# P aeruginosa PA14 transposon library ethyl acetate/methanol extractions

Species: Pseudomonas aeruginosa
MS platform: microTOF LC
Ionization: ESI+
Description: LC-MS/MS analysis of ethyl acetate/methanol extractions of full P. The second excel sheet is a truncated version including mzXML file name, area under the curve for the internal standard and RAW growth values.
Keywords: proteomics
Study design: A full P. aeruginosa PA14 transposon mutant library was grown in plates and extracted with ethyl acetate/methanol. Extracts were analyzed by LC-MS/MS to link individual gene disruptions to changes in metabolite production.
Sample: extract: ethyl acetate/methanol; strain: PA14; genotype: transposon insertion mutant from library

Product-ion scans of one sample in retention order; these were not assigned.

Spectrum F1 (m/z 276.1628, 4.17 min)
peak	m/z	I
1	144.0496	382
2	146.0612	634
3	147.0680	975
4	148.0644	232
5	153.1248	375
6	158.0458	266
7	159.0665	3640
8	160.0709	661
9	161.0487	307
10	162.0609	355
11	172.0804	798
12	173.0828	375
13	174.0587	750
14	175.0632	6796
15	176.0661	1820
16	178.0520	457
17	186.0916	839
18	188.0719	1288
19	189.0776	600
20	200.1073	225
21	202.0874	1418
22	203.0938	327
23	214.1223	341
24	230.1185	327
25	256.1546	218
26	273.2021	784
27	274.1826	9999
28	276.1610	1601

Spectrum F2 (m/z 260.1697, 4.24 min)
peak	m/z	I
1	130.0645	72
2	133.0540	87
3	146.0606	825
4	147.0683	1031
5	148.0723	170
6	159.0678	138
7	172.0762	106
8	174.0562	106
9	175.0643	5000
10	176.0667	479
11	186.0569	325
12	188.0706	832
13	189.0753	229
14	202.0866	74
15	258.1751	196
16	260.1660	9999

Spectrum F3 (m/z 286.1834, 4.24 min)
peak	m/z	I
1	144.0474	488
2	146.0620	633
3	156.0813	571
4	158.0597	1065
5	159.0689	2888
6	160.0757	742
7	162.0549	1197
8	172.0753	1982
9	174.0557	505
10	175.0637	959
11	176.0683	544
12	183.0689	1903
13	184.0755	4145
14	185.0824	1880
15	186.0813	851
16	188.0658	402
17	198.0918	3442
18	199.0966	712
19	200.0822	409
20	201.0786	366
21	202.0884	561
22	210.0973	346
23	212.1087	950
24	226.1224	491
25	240.1374	465
26	268.1689	422
27	284.1980	607
28	286.1798	9999

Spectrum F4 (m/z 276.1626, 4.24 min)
peak	m/z	I
1	132.0436	265
2	133.0547	213
3	146.0592	1315
4	147.0658	1258
5	159.0688	1387
6	160.0716	324
7	162.0566	249
8	163.0555	170
9	172.0719	343
10	173.0820	324
11	174.0559	667
12	175.0630	9999
13	176.0668	1426
14	178.0496	520
15	186.0905	324
16	187.0899	281
17	188.0717	2403
18	189.0776	559
19	191.0556	170
20	202.0875	2368
21	203.0908	183
22	216.0997	307
23	217.1062	170
24	230.1178	556
25	242.1534	298
26	273.2035	592
27	274.1801	8212
28	276.1601	3298

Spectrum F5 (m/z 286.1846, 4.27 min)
peak	m/z	I
1	130.0634	353
2	144.0454	536
3	146.0607	737
4	156.0829	411
5	158.0610	2186
6	159.0685	4211
7	160.0729	821
8	162.0553	1344
9	171.0666	475
10	172.0773	1968
11	174.0549	721
12	175.0625	1171
13	176.0700	425
14	183.0691	1243
15	184.0766	4387
16	185.0838	1261
17	188.0711	824
18	198.0933	4467
19	199.0979	663
20	200.0737	735
21	201.0775	405
22	202.0854	444
23	212.1051	606
24	226.1253	281
25	240.1378	507
26	268.1664	281
27	284.2022	514
28	286.1810	9999

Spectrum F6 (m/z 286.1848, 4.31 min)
peak	m/z	I
1	130.0661	499
2	144.0455	320
3	146.0607	579
4	156.0823	449
5	158.0623	1754
6	159.0686	3491
7	160.0747	731
8	162.0564	1036
9	163.0600	312
10	171.0685	334
11	172.0764	1710
12	174.0551	507
13	175.0656	1006
14	176.0707	442
15	183.0693	1373
16	184.0772	4709
17	185.0818	1244
18	186.0706	453
19	188.0722	735
20	189.0727	374
21	198.0922	5131
22	199.0967	585
23	200.0746	629
24	212.1071	677
25	226.1231	707
26	240.1413	798
27	284.2021	478
28	286.1824	9999

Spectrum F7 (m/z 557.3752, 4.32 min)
peak	m/z	I
1	126.0691	446
2	135.9599	515
3	158.0696	362
4	159.0728	460
5	173.0826	432
6	185.0796	696
7	227.1275	418
8	245.0260	460
9	270.1837	4458
10	271.1896	780
11	272.2023	4985
12	273.2080	1351
13	274.1898	390
14	275.1200	376
15	276.0511	292
16	283.1490	487
17	284.1950	348
18	286.1821	9999
19	286.8152	306
20	287.1846	2325
21	288.1931	1365
22	289.1936	195
23	291.9248	265
24	300.2047	835
25	356.0221	279
26	550.9492	599

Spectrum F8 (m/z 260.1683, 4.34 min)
peak	m/z	I
1	130.0658	203
2	133.0550	74
3	146.0621	1000
4	147.0673	674
5	154.0727	50
6	158.0538	98
7	159.0678	68
8	161.0501	92
9	162.0581	106
10	172.0780	54
11	173.0807	82
12	174.0554	283
13	175.0637	3423
14	176.0683	441
15	186.0567	3313
16	187.0592	381
17	188.0715	859
18	189.0750	526
19	190.0807	98
20	200.0713	329
21	201.0813	157
22	202.0839	185
23	258.1488	1802
24	260.1660	9999

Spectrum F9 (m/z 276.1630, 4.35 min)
peak	m/z	I
1	130.0616	111
2	146.0622	399
3	147.0692	818
4	148.0644	151
5	158.0664	134
6	159.0687	1134
7	160.0714	441
8	161.0734	327
9	162.0528	239
10	172.0772	584
11	173.0804	234
12	174.0637	163
13	175.0639	3772
14	176.0659	413
15	177.0717	173
16	186.0911	705
17	187.0962	127
18	188.0731	749
19	189.0786	356
20	202.0881	414
21	214.1237	146
22	230.1219	111
23	273.2038	689
24	274.1831	9999
25	276.1670	590

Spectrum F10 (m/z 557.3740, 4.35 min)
peak	m/z	I
1	146.0548	364
2	159.0650	829
3	160.0875	239
4	162.0532	389
5	167.0815	314
6	188.0768	264
7	198.0928	427
8	227.1277	327
9	270.1856	9169
10	271.1879	1445
11	271.7582	352
12	272.2002	6132
13	273.2072	1319
14	274.1827	704
15	275.1990	289
16	280.1330	289
17	284.1998	1206
18	285.2124	327
19	286.1803	9999
20	287.1816	1105
21	288.1965	1432
22	289.1982	465
23	303.7938	339
24	335.9646	402
25	350.1063	251
26	353.0462	339
27	397.0949	377
28	497.1848	364

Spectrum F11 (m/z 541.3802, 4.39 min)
peak	m/z	I
1	107.0849	104
2	159.0691	108
3	185.0820	409
4	186.0892	115
5	190.0048	122
6	205.0057	104
7	209.9725	104
8	269.1692	108
9	270.1870	9999
10	271.1903	1330
11	272.2018	7143
12	273.2068	771
13	274.1802	186
14	286.1840	359
15	302.1741	100
16	339.9838	140
17	368.4562	129
18	437.1779	108
19	525.9419	100

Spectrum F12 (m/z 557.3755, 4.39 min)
peak	m/z	I
1	109.1059	336
2	159.0650	298
3	160.0875	246
4	162.0606	298
5	185.0733	336
6	185.1600	375
7	188.0943	530
8	191.1927	349
9	240.1423	336
10	241.1409	492
11	269.3365	285
12	270.1870	9999
13	271.1870	2600
14	272.2029	6000
15	273.2034	1720
16	284.1989	2043
17	284.8035	285
18	285.2071	582
19	286.1819	7177
20	287.1834	1914
21	288.1968	4953
22	289.1982	854
23	291.7837	530
24	295.1795	349
25	300.2051	375
26	353.0223	272
27	410.2203	259
28	414.4136	272

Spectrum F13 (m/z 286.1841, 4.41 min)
peak	m/z	I
1	116.0490	318
2	130.0660	825
3	146.0618	1157
4	158.0609	1763
5	159.0695	7294
6	160.0737	831
7	162.0570	1992
8	170.0678	327
9	171.0665	475
10	172.0768	3569
11	173.0843	716
12	174.0540	933
13	175.0640	2531
14	176.0705	637
15	183.0685	1258
16	184.0773	4265
17	185.0833	1444
18	186.0896	3034
19	188.0724	889
20	198.0929	3540
21	199.0953	639
22	202.0855	531
23	212.1086	670
24	226.1240	674
25	240.1408	619
26	270.1809	513
27	284.1984	1998
28	286.1816	9999

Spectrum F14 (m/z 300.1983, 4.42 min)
peak	m/z	I
1	132.0571	909
2	144.0437	1625
3	146.0503	1377
4	148.0800	937
5	155.0157	909
6	158.0565	1817
7	159.0643	3857
8	160.0796	1460
9	161.0811	799
10	170.0940	854
11	172.0782	2231
12	174.0576	2866
13	175.0608	1955
14	176.0640	1543
15	184.0731	1488
16	185.0907	799
17	186.0478	1019
18	188.0681	2231
19	197.0657	854
20	198.0874	1681
21	199.0989	716
22	202.0869	881
23	210.0835	1019
24	213.1060	1763
25	224.1122	771
26	282.1852	716
27	298.2193	716
28	300.1949	9999

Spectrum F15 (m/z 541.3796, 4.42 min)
peak	m/z	I
1	185.0861	231
2	270.1873	9999
3	271.1883	1761
4	272.2036	6865
5	273.2074	884
6	288.1912	100

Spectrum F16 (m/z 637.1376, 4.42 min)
peak	m/z	I
1	175.0675	2384
2	226.0917	1269
3	236.0707	836
4	259.1627	774
5	260.1657	9999
6	261.1690	1485
7	272.1999	1207
8	276.9340	3344
9	288.1912	991
10	289.0101	1362
11	295.9511	1455
12	299.9889	1053
13	300.9899	836
14	333.9934	1207
15	361.0675	774
16	376.9838	681
17	377.9697	959
18	416.1024	1269
19	459.1065	991
20	461.0984	1114
21	501.0726	712
22	520.4605	743
23	534.0799	2322
24	536.0872	5449
25	536.2502	959
26	537.1060	1238
27	538.0766	1114
28	557.1614	774

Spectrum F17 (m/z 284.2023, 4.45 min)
peak	m/z	I
1	144.0461	525
2	145.0502	721
3	146.0608	1680
4	156.0814	715
5	158.0614	3127
6	159.0686	4455
7	160.0768	1078
8	162.0554	1788
9	170.0680	508
10	171.0694	587
11	172.0755	2644
12	174.0550	1645
13	175.0621	2317
14	183.0696	3188
15	184.0761	7612
16	185.0839	2363
17	186.0630	1221
18	188.0722	891
19	197.0856	461
20	198.0925	9999
21	199.0980	1059
22	200.0753	609
23	202.0881	821
24	212.1066	1769
25	226.1244	1103
26	240.1399	1950
27	268.1682	671
28	284.1996	2137

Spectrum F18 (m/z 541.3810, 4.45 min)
peak	m/z	I
1	172.0750	144
2	187.0988	101
3	270.1857	9999
4	270.2986	110
5	271.1891	1732
6	272.2013	7616
7	273.2044	627
8	283.1061	119
9	286.1816	153
10	288.1973	162

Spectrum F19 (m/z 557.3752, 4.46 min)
peak	m/z	I
1	144.0435	159
2	159.0648	179
3	162.0530	121
4	172.0861	135
5	181.0887	140
6	185.0881	256
7	190.9457	217
8	196.1150	145
9	197.1338	121
10	198.0925	357
11	212.1019	174
12	270.1863	9999
13	271.1921	1520
14	272.2009	6518
15	273.2060	724
16	274.1799	145
17	276.7081	121
18	278.3008	188
19	283.2670	164
20	284.2018	897
21	284.9537	140
22	286.1819	4924
23	287.1804	873
24	288.1972	3242
25	289.1994	1510
26	341.0771	130
27	364.1253	135
28	386.9483	222

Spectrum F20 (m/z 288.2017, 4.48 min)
peak	m/z	I
1	130.0658	203
2	144.0467	310
3	146.0602	220
4	158.0612	973
5	159.0696	4084
6	160.0740	534
7	162.0565	1044
8	172.0774	1384
9	173.0817	238
10	174.0566	210
11	175.0632	840
12	176.0677	177
13	183.0690	574
14	184.0766	1534
15	185.0831	402
16	186.0914	1254
17	187.0931	161
18	188.0718	349
19	198.0924	1769
20	199.0965	319
21	200.1055	272
22	212.1081	231
23	214.1232	154
24	226.1240	154
25	240.1399	196
26	270.1878	156
27	286.1827	2866
28	288.1992	9999

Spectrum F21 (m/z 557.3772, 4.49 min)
peak	m/z	I
1	159.0691	206
2	162.0547	650
3	168.0798	259
4	172.0863	212
5	173.0730	166
6	183.0411	179
7	184.0765	603
8	185.0819	159
9	186.0456	179
10	216.9564	252
11	223.0731	239
12	270.1883	9999
13	271.1889	2401
14	272.2025	9589
15	272.8808	179
16	273.2092	1698
17	274.1839	252
18	284.1929	451
19	286.0711	219
20	286.1824	8534
21	287.1869	1279
22	288.1988	7704
23	289.1966	815
24	344.2039	212
25	440.1680	265
26	508.1449	259
27	508.2886	199
28	516.8021	212

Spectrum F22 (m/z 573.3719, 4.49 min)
peak	m/z	I
1	142.9746	150
2	158.0617	318
3	159.0688	150
4	162.0520	187
5	172.0779	299
6	174.0483	150
7	175.0673	162
8	195.8653	150
9	198.0927	156
10	199.1024	224
11	202.0867	150
12	214.1212	156
13	269.1748	243
14	270.1844	187
15	271.2120	150
16	274.1696	199
17	284.2072	486
18	285.2077	162
19	286.1817	9999
20	287.1854	1770
21	288.1971	9779
22	289.2001	829
23	298.2174	293
24	300.2381	162
25	301.1997	237
26	343.0225	181
27	357.1778	193
28	415.2572	174

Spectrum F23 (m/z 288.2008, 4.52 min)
peak	m/z	I
1	130.0664	207
2	144.0448	255
3	146.0611	280
4	147.0676	238
5	156.0810	169
6	158.0613	731
7	159.0689	3115
8	160.0726	527
9	162.0562	854
10	172.0767	1365
11	173.0816	241
12	174.0585	180
13	175.0634	982
14	176.0684	249
15	183.0693	519
16	184.0764	1271
17	185.0815	484
18	186.0901	1197
19	187.0917	164
20	188.0718	360
21	198.0915	1680
22	199.0972	343
23	202.0871	175
24	214.1242	178
25	226.1228	220
26	270.1901	183
27	286.1822	2783
28	288.1991	9999

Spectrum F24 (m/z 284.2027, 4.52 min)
peak	m/z	I
1	130.0668	450
2	144.0433	522
3	146.0593	726
4	156.0828	593
5	158.0613	2693
6	159.0699	5805
7	160.0743	1128
8	162.0559	1610
9	171.0691	671
10	172.0748	2685
11	173.0820	674
12	174.0542	557
13	175.0634	2313
14	183.0695	3496
15	184.0772	7572
16	185.0824	1144
17	186.0614	1559
18	188.0730	1121
19	197.0874	473
20	198.0927	9999
21	199.0973	1348
22	202.0828	638
23	212.1092	2123
24	226.1242	975
25	240.1398	1380
26	254.1534	499
27	268.1718	768
28	284.2017	6918

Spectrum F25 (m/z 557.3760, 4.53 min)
peak	m/z	I
1	159.0708	317
2	160.0796	110
3	162.0533	176
4	172.0796	220
5	173.0913	101
6	184.0841	229
7	185.0907	101
8	186.0853	163
9	199.0989	119
10	202.0959	128
11	212.1075	189
12	242.1913	115
13	270.1875	9999
14	270.8955	136
15	271.1922	1937
16	272.2024	7602
17	273.2061	1127
18	274.1805	132
19	275.1840	106
20	284.2010	2003
21	285.2112	339
22	286.1802	3562
23	287.1850	933
24	288.1965	4997
25	289.2040	542
26	290.1964	106
27	478.1144	141
28	523.9854	141

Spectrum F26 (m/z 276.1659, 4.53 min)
peak	m/z	I
1	93.0603	205
2	144.0361	205
3	146.0615	1279
4	147.0687	1210
5	159.0678	2986
6	160.0719	3340
7	161.0762	640
8	162.0857	180
9	169.1311	180
10	172.0781	1117
11	172.1450	174
12	173.0811	1179
13	174.0827	881
14	175.0646	6752
15	176.0652	987
16	185.0734	161
17	186.0806	205
18	188.0744	1316
19	189.0761	646
20	190.0840	496
21	200.0966	248
22	201.1186	292
23	202.0855	590
24	230.1154	180
25	258.1520	217
26	272.2061	422
27	273.2060	9999
28	274.1919	9320

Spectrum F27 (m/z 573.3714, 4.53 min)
peak	m/z	I
1	162.0572	572
2	241.1509	554
3	270.1849	554
4	271.1913	399
5	272.2150	433
6	273.2039	451
7	274.2016	451
8	284.2044	1057
9	285.2039	1161
10	286.1822	8715
11	287.1954	312
12	288.1970	9999
13	288.3262	520
14	288.8441	225
15	289.1982	832
16	292.1432	451
17	297.0222	572
18	298.2054	347
19	299.2232	399
20	300.2002	1144
21	315.1633	329
22	316.8401	554
23	355.1213	329
24	414.2193	347

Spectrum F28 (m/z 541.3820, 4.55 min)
peak	m/z	I
1	185.0833	219
2	186.0938	104
3	270.1881	9062
4	271.1898	1680
5	272.2034	9999
6	273.2052	1178

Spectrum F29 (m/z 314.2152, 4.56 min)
peak	m/z	I
1	116.0571	1164
2	139.9575	982
3	144.0435	1091
4	159.0713	8510
5	160.0751	982
6	161.0809	1308
7	162.0574	1200
8	167.0732	1091
9	172.0695	2981
10	174.0632	1745
11	175.0628	2617
12	176.0722	1273
13	184.0746	7128
14	185.0807	1782
15	186.0870	1637
16	187.0903	1236
17	188.0701	1999
18	196.0784	2583
19	197.0803	1600
20	198.0891	945
21	202.0854	873
22	216.1029	1637
23	217.0691	945
24	268.1660	2109
25	287.1206	1164
26	296.3192	1236
27	312.1908	1200
28	314.2148	9999

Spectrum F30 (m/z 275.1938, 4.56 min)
peak	m/z	I
1	159.0684	2248
2	160.0725	1774
3	161.0757	188
4	172.0763	1247
5	173.0793	1075
6	174.0840	170
7	175.0630	230
8	186.0909	151
9	272.2026	4592
10	273.2061	9999

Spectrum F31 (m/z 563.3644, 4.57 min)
peak	m/z	I
1	153.1247	387
2	162.0450	341
3	185.0905	325
4	261.1052	464
5	270.1909	1146
6	272.2018	9999
7	272.3307	263
8	272.9617	217
9	273.2071	6347
10	274.1975	1238
11	275.1836	310
12	288.1968	3823
13	289.0617	217
14	289.2015	5434
15	290.2150	836
16	291.1958	341
17	292.1646	433
18	294.1807	2182
19	295.1793	433
20	355.2290	480
21	405.1495	341

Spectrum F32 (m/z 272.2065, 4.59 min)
peak	m/z	I
1	130.0667	126
2	144.0471	57
3	146.0612	69
4	158.0611	165
5	159.0704	4821
6	160.0736	669
7	161.0765	59
8	168.0817	201
9	172.0776	2807
10	173.0816	562
11	174.0871	62
12	175.0644	79
13	184.0773	1860
14	185.0827	1043
15	186.0902	454
16	187.0923	69
17	198.0915	170
18	270.1872	2323
19	272.2042	9999

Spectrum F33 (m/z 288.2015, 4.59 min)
peak	m/z	I
1	130.0667	80
2	144.0459	134
3	146.0609	146
4	147.0668	123
5	158.0613	341
6	159.0692	2038
7	160.0704	266
8	162.0556	659
9	172.0771	595
10	173.0822	186
11	174.0607	54
12	175.0632	762
13	176.0697	219
14	184.0771	68
15	186.0904	831
16	187.0954	75
17	188.0721	239
18	200.1056	108
19	214.1229	150
20	228.1384	52
21	270.1871	144
22	286.1823	342
23	288.1993	9999

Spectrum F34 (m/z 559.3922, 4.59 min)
peak	m/z	I
1	159.0708	246
2	162.0530	259
3	172.0811	145
4	215.1388	145
5	240.9130	101
6	270.1874	2695
7	270.2994	123
8	271.1916	1315
9	272.2015	9999
10	273.0834	136
11	273.2040	1786
12	274.1991	510
13	275.1997	180
14	284.2011	189
15	286.1780	321
16	288.1052	114
17	288.1972	6083
18	289.1974	1764
19	290.1842	123
20	298.2312	106
21	382.9966	106
22	403.8033	158
23	406.0350	150
24	531.2312	176

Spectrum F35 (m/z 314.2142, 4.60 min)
peak	m/z	I
1	116.0501	1368
2	158.0594	6265
3	159.0688	7658
4	160.0716	2735
5	162.0594	1841
6	172.0759	4699
7	173.0787	1144
8	174.0734	1318
9	175.0640	3182
10	183.0704	1293
11	184.0768	9999
12	185.0802	4552
13	186.0877	1715
14	187.0727	871
15	188.0704	2338
16	196.0755	2611
17	198.0906	2063
18	200.0794	1094
19	202.0880	2188
20	207.0328	1617
21	212.1062	1641
22	216.1028	1790
23	224.1022	1890
24	225.1147	1691
25	226.1173	1169
26	230.1150	1517
27	296.1953	1591
28	312.1926	4028

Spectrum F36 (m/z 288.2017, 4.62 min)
peak	m/z	I
1	130.0659	108
2	144.0471	130
3	146.0599	172
4	147.0686	184
5	158.0605	379
6	159.0701	2802
7	160.0727	311
8	162.0564	606
9	163.0582	67
10	172.0765	726
11	173.0815	134
12	174.0581	79
13	175.0643	1382
14	176.0689	211
15	186.0907	797
16	187.0930	95
17	188.0715	307
18	189.0752	113
19	200.1045	146
20	202.0864	72
21	214.1227	128
22	242.1533	79
23	270.1873	168
24	286.1814	601
25	288.2001	9999

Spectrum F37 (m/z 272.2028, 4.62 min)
peak	m/z	I
1	77.9465	52
2	144.0434	102
3	146.0594	86
4	147.0674	125
5	158.0620	128
6	159.0697	2644
7	160.0738	748
8	162.0529	67
9	163.0606	54
10	168.0825	296
11	170.0603	74
12	172.0768	2142
13	173.0843	355
14	175.0636	478
15	177.0375	67
16	183.0678	71
17	184.0766	2199
18	184.1524	52
19	185.0829	1113
20	186.0644	321
21	187.0897	94
22	188.0687	260
23	198.0955	273
24	200.0992	77
25	202.0864	121
26	262.1566	54
27	270.1870	2430
28	272.2010	9999

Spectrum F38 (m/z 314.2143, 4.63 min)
peak	m/z	I
1	144.0466	933
2	146.0642	655
3	158.0641	2788
4	159.0660	7621
5	160.0713	1955
6	162.0567	856
7	172.0772	5556
8	173.0817	889
9	175.0615	2710
10	176.0710	1677
11	183.0720	722
12	184.0768	8598
13	185.0839	3278
14	186.0850	1300
15	188.0715	1055
16	196.0769	1600
17	197.0818	622
18	198.0965	1466
19	202.0864	700
20	210.0928	1256
21	211.0967	745
22	212.1095	711
23	223.0633	1178
24	224.1102	722
25	225.0450	1344
26	296.2010	1733
27	312.1942	2788
28	314.2131	9999

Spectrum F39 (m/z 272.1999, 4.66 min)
peak	m/z	I
1	146.0640	346
2	147.0731	129
3	148.0719	125
4	159.0669	2252
5	160.0669	346
6	168.0814	507
7	169.0809	141
8	172.0750	1974
9	173.0785	298
10	174.0565	129
11	175.0648	868
12	176.0686	161
13	183.0668	117
14	184.0772	2219
15	185.0795	1218
16	186.0616	1202
17	187.0605	169
18	188.0689	446
19	189.0763	298
20	190.0747	165
21	198.0961	334
22	200.1014	201
23	200.8922	161
24	202.0828	233
25	203.0911	129
26	206.8071	137
27	270.1854	3747
28	272.2011	9999

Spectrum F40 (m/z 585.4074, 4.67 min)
peak	m/z	I
1	98.0943	164
2	134.0565	122
3	159.0085	108
4	159.0647	262
5	173.0741	108
6	187.2383	131
7	221.0308	122
8	263.0448	103
9	272.2098	122
10	284.2034	126
11	285.2011	136
12	286.1808	145
13	288.1949	2688
14	289.2020	922
15	296.2002	787
16	297.1997	964
17	298.2158	9999
18	298.3522	136
19	299.2214	2027
20	300.2098	440
21	314.2132	150
22	373.2549	108
23	428.0169	192
24	513.8643	154

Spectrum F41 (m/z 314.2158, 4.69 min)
peak	m/z	I
1	130.0668	609
2	146.0605	722
3	158.0618	2472
4	159.0688	6367
5	160.0744	1550
6	162.0555	1091
7	172.0765	5449
8	173.0824	555
9	174.0584	575
10	175.0629	1002
11	176.0686	499
12	183.0695	653
13	184.0760	2717
14	185.0804	445
15	186.0921	677
16	187.0967	297
17	188.0693	785
18	196.0753	592
19	197.0812	327
20	198.0909	1279
21	200.1075	685
22	202.0851	542
23	210.0937	477
24	212.1080	852
25	216.1017	438
26	225.1166	299
27	296.2005	720
28	314.2139	9999

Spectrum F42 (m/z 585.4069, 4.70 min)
peak	m/z	I
1	98.9865	306
2	146.0239	255
3	173.0783	418
4	197.0892	245
5	221.0310	194
6	270.1796	377
7	271.1805	194
8	279.1735	347
9	286.2084	591
10	287.1854	245
11	287.7906	214
12	288.1987	713
13	296.2051	1703
14	297.2064	520
15	298.2165	9999
16	298.3499	275
17	299.2239	2314
18	300.2122	336
19	301.2055	418
20	314.2018	520
21	325.1989	316
22	425.2526	265
23	429.6804	377
24	560.7621	479

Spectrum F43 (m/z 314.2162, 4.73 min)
peak	m/z	I
1	144.0478	384
2	146.0582	314
3	158.0600	1734
4	159.0694	4309
5	160.0758	1093
6	162.0557	1149
7	172.0764	3352
8	173.0834	574
9	174.0544	746
10	175.0651	1161
11	176.0717	464
12	183.0677	547
13	184.0772	2002
14	185.0832	583
15	186.0921	651
16	188.0719	669
17	196.0774	382
18	197.0805	368
19	198.0919	994
20	200.1025	469
21	202.0880	550
22	210.0914	514
23	212.1072	442
24	216.1033	906
25	230.1192	491
26	296.2033	989
27	297.2040	347
28	314.2130	9999

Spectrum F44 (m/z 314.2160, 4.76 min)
peak	m/z	I
1	144.0475	395
2	158.0606	2044
3	159.0690	4973
4	160.0728	1268
5	162.0544	1487
6	172.0755	3947
7	173.0812	637
8	174.0568	1020
9	175.0616	1672
10	176.0713	759
11	183.0671	792
12	184.0757	3125
13	185.0829	1556
14	186.0903	729
15	188.0717	669
16	196.0769	820
17	198.0934	1045
18	199.0963	406
19	200.1035	497
20	202.0862	418
21	210.0951	478
22	212.1057	374
23	216.1036	804
24	226.1194	381
25	238.1230	399
26	296.2033	695
27	312.1969	936
28	314.2128	9999

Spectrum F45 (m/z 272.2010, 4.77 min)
peak	m/z	I
1	159.0702	3127
2	160.0794	716
3	167.0732	620
4	168.0881	620
5	172.0756	2817
6	173.0827	620
7	174.0736	501
8	175.0635	2839
9	184.0757	5346
10	185.0814	1671
11	186.0765	859
12	188.0733	501
13	198.0927	597
14	200.1069	549
15	228.1374	931
16	270.1848	5561
17	272.2020	9999

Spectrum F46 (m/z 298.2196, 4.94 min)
peak	m/z	I
1	91.0545	146
2	146.0582	225
3	156.0808	157
4	159.0683	2289
5	160.8385	242
6	172.0778	1682
7	173.0778	506
8	175.0590	394
9	177.0464	152
10	182.0940	146
11	183.0720	562
12	184.0762	1997
13	185.0823	1783
14	186.0904	939
15	196.0693	208
16	197.0790	219
17	198.0909	557
18	199.0996	399
19	210.0905	950
20	211.0950	562
21	212.1143	337
22	217.0599	191
23	228.1472	157
24	258.1478	174
25	281.0513	281
26	296.1987	1811
27	296.2976	281
28	298.2191	9999

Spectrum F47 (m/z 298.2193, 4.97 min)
peak	m/z	I
1	105.0370	120
2	142.0693	78
3	144.0361	82
4	145.0498	153
5	158.0609	279
6	159.0696	1800
7	160.0724	375
8	168.0794	284
9	172.0767	1974
10	173.0842	379
11	174.0633	73
12	183.0646	262
13	184.0768	3466
14	185.0838	2113
15	185.7769	78
16	186.0920	789
17	196.0790	155
18	197.0805	188
19	198.0918	357
20	199.0968	168
21	200.1026	171
22	210.0935	690
23	211.0975	279
24	212.1075	129
25	220.1415	109
26	226.1177	137
27	296.2031	1162
28	298.2174	9999

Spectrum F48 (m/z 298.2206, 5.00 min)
peak	m/z	I
1	130.0673	109
2	145.0533	126
3	158.0603	77
4	159.0687	2676
5	160.0749	357
6	162.0531	91
7	168.0832	262
8	170.0623	77
9	172.0762	1854
10	173.0825	433
11	183.0682	251
12	184.0766	3593
13	185.0839	2218
14	186.0910	717
15	187.0942	60
16	198.0909	377
17	199.1011	70
18	200.1063	122
19	210.0912	239
20	211.1066	58
21	212.1078	64
22	214.1222	89
23	228.1437	64
24	296.1998	242
25	298.2182	9999

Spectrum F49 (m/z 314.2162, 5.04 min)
peak	m/z	I
1	146.0615	1185
2	147.0698	479
3	158.0632	459
4	159.0699	1839
5	160.0733	370
6	161.0498	139
7	162.0587	166
8	172.0772	1451
9	173.0830	223
10	174.0591	1136
11	175.0643	3498
12	176.0677	777
13	183.0732	137
14	184.0776	724
15	185.0849	388
16	186.0815	588
17	188.0736	2290
18	189.0769	852
19	198.0921	786
20	199.0903	158
21	200.0799	232
22	202.0888	398
23	212.1091	261
24	216.1029	185
25	226.1180	138
26	228.1391	129
27	312.2320	2042
28	314.2155	9999

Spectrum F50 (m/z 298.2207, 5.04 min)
peak	m/z	I
1	130.0712	72
2	145.0545	66
3	146.0627	73
4	156.0847	52
5	158.0578	88
6	159.0688	2663
7	160.0725	308
8	168.0816	531
9	172.0767	2069
10	173.0854	245
11	183.0675	89
12	184.0770	2956
13	185.0845	1914
14	186.0933	537
15	198.0918	270
16	199.0950	62
17	212.1058	107
18	213.1155	73
19	214.1285	52
20	228.1349	55
21	298.2188	9999

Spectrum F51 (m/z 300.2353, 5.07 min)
peak	m/z	I
1	158.0599	74
2	159.0698	2350
3	160.0737	383
4	168.0814	472
5	169.0836	91
6	172.0775	1996
7	173.0819	411
8	174.0840	59
9	175.0622	69
10	184.0765	2475
11	185.0829	1526
12	186.0907	753
13	187.0973	74
14	198.0918	228
15	199.0953	97
16	214.1233	126
17	298.2175	5351
18	300.2347	9999
